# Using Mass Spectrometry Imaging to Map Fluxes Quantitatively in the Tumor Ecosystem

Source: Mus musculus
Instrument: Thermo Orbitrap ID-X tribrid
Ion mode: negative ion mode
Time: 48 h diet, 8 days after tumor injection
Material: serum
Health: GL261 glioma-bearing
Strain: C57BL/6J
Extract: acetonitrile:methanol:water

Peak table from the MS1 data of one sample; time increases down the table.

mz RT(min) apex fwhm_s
115.076 13.23 4.2e3 191
78.961 13.23 4.0e3 58
726.810 13.23 3.8e3 42
742.868 13.23 3.5e3 85
95.981 13.23 2.7e3 42
129.057 13.26 5.0e3 11
388.877 13.26 4.5e3 220
255.226 13.26 4.4e3 27
472.858 13.26 4.0e3 42
748.791 13.26 3.5e3 49
121.041 13.26 3.1e3 85
92.036 13.26 2.8e3 76
770.773 13.26 2.8e3 38
374.880 13.30 4.1e4 96
214.938 13.30 7.9e3 38
118.993 13.30 7.4e3 16
212.912 13.30 5.5e3 131
350.909 13.30 5.1e3 34
538.865 13.30 5.1e3 31
327.843 13.30 5.1e3 63
637.834 13.30 4.9e3 22
312.913 13.30 4.2e3 96
410.859 13.30 3.0e3 92
205.832 13.30 2.6e3 89
93.002 13.34 1.2e5 255
342.320 13.34 6.7e3 51
156.953 13.34 4.7e3 34
256.905 13.34 4.5e3 134
212.979 13.34 3.7e3 145
174.968 13.34 3.2e3 42
550.845 13.38 7.9e3 49
112.988 13.38 2.8e3 34
156.952 13.41 7.9e3 29
560.841 13.41 6.6e3 100
636.850 13.41 6.2e3 54
255.226 13.41 3.5e3 25
238.894 13.41 2.5e3 34
216.926 13.45 1.1e5 58
234.936 13.45 4.7e4 63
156.950 13.45 2.6e4 25
130.088 13.45 2.5e4 27
156.951 13.45 1.8e4 31
94.993 13.45 1.4e4 16
396.861 13.45 9.6e3 47
572.826 13.45 7.1e3 25
647.841 13.45 6.0e3 11
94.982 13.45 6.0e3 33
91.024 13.45 5.7e3 22
255.242 13.45 4.8e3 31
112.988 13.45 4.5e3 27
461.873 13.45 3.7e3 22
659.816 13.45 3.5e3 40
196.867 13.45 3.4e3 100
483.851 13.45 2.7e3 29
372.904 13.49 1.4e5 100
570.850 13.49 4.2e4 22
125.900 13.49 1.1e4 20
746.814 13.49 1.1e4 92
768.796 13.49 8.7e3 11
436.841 13.49 6.0e3 20
571.835 13.49 4.7e3 13
258.916 13.49 4.2e3 11
594.809 13.49 3.6e3 27
582.825 13.49 3.1e3 20
157.088 13.49 2.7e3 38
735.822 13.49 2.5e3 54
394.886 13.53 6.9e4 11
416.868 13.53 4.8e4 9
592.832 13.53 2.8e4 7
614.814 13.53 1.6e4 9
790.779 13.53 7.4e3 7
171.104 13.53 7.3e3 20
494.846 13.53 5.2e3 7
80.965 13.53 4.3e3 16
418.843 13.53 4.3e3 20
395.874 13.53 3.3e3 16
438.849 13.56 2.7e4 9
460.832 13.56 1.9e4 7
636.796 13.56 1.3e4 7
658.778 13.56 9.5e3 7
544.814 13.56 8.5e3 7
399.850 13.60 1.6e4 7
94.993 13.60 1.4e4 7
452.832 13.60 1.2e4 30
388.859 13.60 1.1e4 7
346.867 13.60 1.0e4 11
505.814 13.60 7.3e3 9
94.983 13.60 5.8e3 25
419.845 13.60 5.2e3 9
335.878 13.60 4.6e3 11
196.946 13.60 4.4e3 11
92.022 13.60 3.4e3 31
650.779 13.60 3.0e3 9
236.932 13.64 7.2e4 32
218.921 13.64 4.3e4 34
256.920 13.64 9.1e3 45
89.026 13.64 8.8e3 22
280.924 13.64 6.9e3 36
89.026 13.64 4.5e3 18
218.922 13.68 1.8e4 27
324.886 13.71 5.9e4 27
294.893 13.71 1.2e4 18
278.942 13.71 9.1e3 32
168.963 13.71 3.6e3 21
393.864 13.75 7.1e4 25
364.878 13.75 7.1e4 27
430.850 13.75 6.7e4 27
536.815 13.75 6.1e4 23
298.906 13.75 5.5e4 30
470.843 13.75 4.5e4 25
400.851 13.75 2.0e4 16
302.903 13.75 1.2e4 32
163.965 13.75 6.0e3 25
135.046 13.75 4.6e3 13
344.875 13.75 3.3e3 27
521.824 13.78 3.5e4 21
579.812 13.78 2.9e4 16
627.789 13.78 1.1e4 21
242.947 13.78 1.0e4 19
122.971 13.78 9.5e3 23
499.828 13.78 7.5e3 16
680.771 13.78 6.3e3 17
392.866 13.78 5.7e3 16
384.865 13.78 5.6e3 27
400.842 13.78 5.1e3 19
165.981 13.78 4.7e3 21
341.385 13.78 4.6e3 19
300.924 13.78 4.2e3 27
341.883 13.78 3.7e3 16
726.762 13.78 3.5e3 19
719.263 13.78 3.2e3 10
373.868 13.81 8.1e4 21
229.935 13.81 4.9e4 21
479.832 13.81 3.5e4 21
685.777 13.81 2.8e4 12
188.945 13.81 2.3e4 19
268.918 13.81 2.2e4 16
312.917 13.81 1.9e4 14
601.807 13.81 1.9e4 14
771.744 13.81 1.8e4 12
526.829 13.81 1.7e4 14
388.888 13.81 1.6e4 16
355.901 13.81 1.5e4 16
309.894 13.81 1.3e4 12
547.829 13.81 1.3e4 16
295.408 13.81 1.3e4 10
84.991 13.81 1.3e4 23
362.877 13.81 1.1e4 19
173.424 13.81 1.1e4 17
480.853 13.81 1.1e4 16
228.922 13.81 1.1e4 10
162.984 13.81 1.0e4 23
552.811 13.81 9.4e3 16
643.799 13.81 9.3e3 14
287.902 13.81 9.3e3 21
188.932 13.81 8.8e3 14
454.352 13.81 8.7e3 12
334.879 13.81 8.5e3 16
264.926 13.81 8.1e3 30
162.954 13.81 8.1e3 16
386.859 13.81 7.9e3 25
390.379 13.81 7.1e3 12
334.920 13.81 7.0e3 14
269.961 13.81 6.9e3 14
309.951 13.81 6.7e3 12
499.843 13.81 6.5e3 12
73.726 13.81 6.4e3 16
696.780 13.81 6.4e3 14
372.870 13.81 6.2e3 21
278.944 13.81 6.2e3 32
605.792 13.81 6.2e3 12
163.994 13.81 5.8e3 19
400.899 13.81 5.5e3 14
354.893 13.81 5.2e3 10
166.951 13.81 5.1e3 18
663.808 13.81 4.8e3 14
514.832 13.81 4.7e3 23
480.335 13.81 4.6e3 21
272.958 13.81 3.9e3 18
602.308 13.81 3.8e3 8
229.042 13.81 3.8e3 12
74.269 13.81 3.7e3 12
669.777 13.81 3.1e3 23
68.601 13.81 2.8e3 12
321.387 13.81 2.7e3 14
161.953 13.81 2.6e3 30
346.888 13.81 2.5e3 16
356.905 13.85 1.3e5 16
310.936 13.85 1.3e5 16
182.989 13.85 1.1e5 16
348.388 13.85 1.1e5 14
270.943 13.85 1.1e5 16
718.763 13.85 1.0e5 16
376.907 13.85 9.9e4 16
389.877 13.85 9.8e4 12
416.900 13.85 9.7e4 14
401.370 13.85 9.2e4 12
206.950 13.85 8.6e4 14
368.384 13.85 7.3e4 16
559.815 13.85 6.8e4 16
